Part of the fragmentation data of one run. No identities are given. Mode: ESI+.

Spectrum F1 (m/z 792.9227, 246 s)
538.2795 | 10
498.2881 | 14
483.2657 | 7
482.2742 | 7
481.2751 | 39
480.2740 | 100
463.2540 | 10
462.2672 | 31
462.2202 | 7
355.2588 | 7
337.2487 | 11
284.1905 | 8
279.1656 | 13
126.0189 | 9

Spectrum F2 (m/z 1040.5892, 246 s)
1033.5886 | 22
1032.5999 | 39
1031.5834 | 68
539.2784 | 14
538.2755 | 39
536.2623 | 11
534.2996 | 16
532.2995 | 42
516.3007 | 40
498.2835 | 25
496.2742 | 10
481.2735 | 26
480.2776 | 100
462.2598 | 20

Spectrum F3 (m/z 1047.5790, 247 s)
1031.5880 | 14
538.2831 | 31
533.2958 | 15
532.2963 | 45
516.2894 | 18
515.2892 | 17
514.2785 | 24
498.2919 | 29
496.2712 | 29
481.2776 | 27
480.2770 | 100
479.2604 | 11
478.2628 | 30
462.2631 | 20

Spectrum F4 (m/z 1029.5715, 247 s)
516.2961 | 7
499.2896 | 6
498.2864 | 24
496.2705 | 6
482.2761 | 5
481.2794 | 25
480.2759 | 100
463.2684 | 6
462.2654 | 20
355.2610 | 2
126.0222 | 3

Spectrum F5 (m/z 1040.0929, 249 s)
1033.5710 | 12
1032.5964 | 36
1031.5854 | 63
538.2742 | 28
533.3062 | 26
532.2938 | 84
516.2944 | 25
514.2867 | 26
498.2907 | 32
496.2595 | 12
482.2791 | 13
481.2810 | 26
480.2758 | 100
478.2693 | 17

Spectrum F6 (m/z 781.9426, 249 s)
538.2816 | 30
533.2966 | 12
532.2949 | 28
516.2975 | 13
514.2764 | 24
499.2859 | 13
498.2873 | 39
496.2731 | 33
482.2623 | 13
481.2813 | 23
480.2769 | 100
479.2666 | 13
478.2589 | 47
462.2686 | 13

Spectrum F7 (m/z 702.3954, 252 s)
647.3454 | 26
498.2843 | 14
496.2682 | 16
481.2801 | 47
480.2764 | 100
463.2655 | 29
462.2599 | 67
444.7540 | 30
337.2480 | 20
329.1802 | 13
242.1448 | 30
143.0811 | 32
126.0222 | 27
115.0886 | 17

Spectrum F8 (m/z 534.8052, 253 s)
480.2727 | 38
479.2645 | 31
478.2601 | 100
462.2605 | 18
460.2511 | 28
393.7094 | 14
393.2103 | 38
335.2355 | 15
284.1926 | 17
175.1169 | 16
171.1135 | 21
148.0041 | 15
126.0218 | 24
86.0967 | 15

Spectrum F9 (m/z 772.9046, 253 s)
751.3969 | 11
516.2632 | 10
515.7570 | 29
515.2569 | 46
512.8069 | 9
498.2877 | 25
497.2748 | 8
496.2699 | 20
482.2738 | 8
481.2804 | 24
480.2749 | 100
462.2631 | 23
279.1139 | 19
251.1192 | 15

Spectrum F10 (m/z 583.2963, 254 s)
538.2264 | 12
462.2585 | 11
308.1649 | 11
290.1703 | 18
227.1722 | 10
226.1122 | 13
199.1825 | 11
195.0893 | 15
185.1283 | 10
178.0888 | 10
177.0869 | 100
173.1301 | 9
155.0806 | 13
126.0234 | 10

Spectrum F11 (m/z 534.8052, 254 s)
516.3103 | 28
480.2669 | 19
479.2633 | 28
478.2607 | 73
460.2510 | 21
417.2419 | 22
393.7119 | 42
393.2096 | 100
369.1740 | 22
284.1958 | 29
270.1070 | 26
175.1174 | 29
171.1124 | 49
86.0978 | 32

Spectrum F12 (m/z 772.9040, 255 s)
751.3926 | 18
515.7545 | 38
515.2569 | 69
514.2817 | 15
498.2853 | 19
497.2697 | 18
496.2707 | 51
481.2799 | 30
480.2738 | 100
478.2572 | 26
462.2613 | 25
279.1111 | 39
255.1622 | 14
251.1193 | 30

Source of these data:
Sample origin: Mus musculus
Mass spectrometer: maXis
Study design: Antibiotic-treated mice were gavaged with individual bile acids (glycocholic, taurocholic, tyrosocholic, or a phenylalanocholic/leucocholic/tyrosocholic mix) or vehicle. Tissues and blood from many body sites were profiled by LC-MS to map bile acid distribution.
Background: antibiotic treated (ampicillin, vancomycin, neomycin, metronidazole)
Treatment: gavage of Taurocholic acid
Health: healthy
Material: ileum
Method: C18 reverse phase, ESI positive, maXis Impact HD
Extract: methanol-water (7:3)
Dataset: Antibiotic Mice All Tissue
